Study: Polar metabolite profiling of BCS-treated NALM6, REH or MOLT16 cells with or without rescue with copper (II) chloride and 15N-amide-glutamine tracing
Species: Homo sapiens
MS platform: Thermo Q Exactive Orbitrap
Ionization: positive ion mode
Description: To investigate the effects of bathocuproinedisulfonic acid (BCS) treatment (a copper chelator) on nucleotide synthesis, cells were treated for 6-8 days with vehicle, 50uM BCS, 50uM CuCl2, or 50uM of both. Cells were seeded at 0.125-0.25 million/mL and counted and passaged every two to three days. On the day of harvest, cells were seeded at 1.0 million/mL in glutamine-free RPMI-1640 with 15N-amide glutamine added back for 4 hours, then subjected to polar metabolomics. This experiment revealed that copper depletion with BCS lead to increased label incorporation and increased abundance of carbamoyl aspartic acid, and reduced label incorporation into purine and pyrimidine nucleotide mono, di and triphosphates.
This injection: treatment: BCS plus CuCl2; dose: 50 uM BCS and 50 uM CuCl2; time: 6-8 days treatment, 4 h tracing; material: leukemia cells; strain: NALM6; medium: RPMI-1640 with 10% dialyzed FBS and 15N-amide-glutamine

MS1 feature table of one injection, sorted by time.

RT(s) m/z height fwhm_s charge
676 438.123 1.3e5 28 -
676 760.971 8.8e4 25 -
677 280.065 2.9e5 22 -
677 317.060 1.1e5 24 -
677 381.080 8.8e4 9 -
677 315.081 8.7e4 40 -
679 382.077 2.7e5 19 -
679 206.114 1.1e5 24 -
680 134.045 5.5e5 18 -
680 178.048 3.6e5 10 -
680 335.071 3.3e5 15 -
680 251.087 3.1e5 21 -
680 387.063 1.9e5 49 -
680 363.066 1.7e5 22 -
680 359.069 1.3e5 13 -
680 177.051 1.2e5 12 -
680 744.079 9.2e4 12 -
680 251.067 8.0e4 51 -
682 200.030 2.2e5 12 -
682 234.041 1.4e5 48 -
682 443.066 8.4e4 38 -
683 229.045 6.1e5 16 -
683 447.018 3.1e5 30 -
683 314.107 2.1e5 28 -
683 319.112 2.1e5 16 -
683 211.035 1.6e5 12 -
683 441.065 1.3e5 38 -
683 362.118 1.1e5 18 -
683 330.042 7.9e4 22 -
685 391.043 3.6e5 16 -
685 269.037 3.0e5 12 -
685 308.060 1.9e5 15 -
685 181.025 1.7e5 12 -
686 243.073 1.4e5 18 -
686 441.078 1.4e5 30 -
686 199.036 1.2e5 10 -
686 395.998 1.0e5 15 -
686 243.049 9.6e4 16 -
686 205.082 8.2e4 15 -
688 365.068 4.2e5 13 -
688 360.112 3.3e5 15 -
688 470.113 1.2e5 44 -
688 327.079 1.0e5 10 -
689 307.065 2.2e5 15 -
689 484.276 1.8e5 16 -
689 262.055 1.5e5 10 -
689 381.041 1.3e5 15 -
689 446.021 7.5e4 22 -
691 191.038 2.6e5 52 1
691 290.145 8.9e4 13 -
691 268.966 7.9e4 25 -
692 462.992 1.6e5 30 -
692 202.035 9.9e4 15 -
692 261.021 8.6e4 25 -
692 163.072 7.8e4 37 -
694 187.000 3.4e5 16 -
694 351.102 2.7e5 36 -
694 208.982 1.7e5 16 -
694 140.995 1.6e5 16 -
694 475.068 9.5e4 15 -
694 469.000 9.5e4 25 -
694 408.006 9.0e4 43 -
694 388.086 7.6e4 39 -
695 246.000 6.5e5 37 1
695 207.061 5.3e5 53 -
695 252.992 5.2e5 28 -
695 645.128 1.8e5 15 1
695 209.049 1.6e5 46 -
695 446.034 1.2e5 25 -
695 513.120 1.1e5 37 -
695 507.091 1.0e5 16 -
695 340.026 8.8e4 30 -
695 406.018 8.1e4 18 -
697 334.076 5.1e5 52 1
697 329.044 1.9e5 49 -
698 361.086 2.0e5 19 -
698 482.996 1.7e5 24 -
698 425.083 1.6e5 22 -
698 196.983 9.5e4 28 -
698 468.016 8.2e4 13 -
700 181.009 6.6e5 25 -
700 334.983 1.7e5 22 -
700 271.053 1.6e5 45 -
700 512.047 8.9e4 15 -
700 412.960 8.4e4 21 -
701 330.028 2.4e5 31 -
701 395.108 8.5e4 12 -
703 236.124 2.2e5 21 -
703 474.084 1.8e5 19 -
703 333.042 1.1e5 19 -
703 340.078 8.7e4 10 -
704 336.091 2.2e5 22 -
704 469.129 1.9e5 22 -
704 434.091 1.2e5 28 -
704 275.050 1.1e5 12 -
704 410.091 1.0e5 33 -
704 437.104 8.7e4 13 -
706 189.051 7.1e5 40 1
706 268.065 1.4e5 18 -
706 274.066 1.1e5 13 -
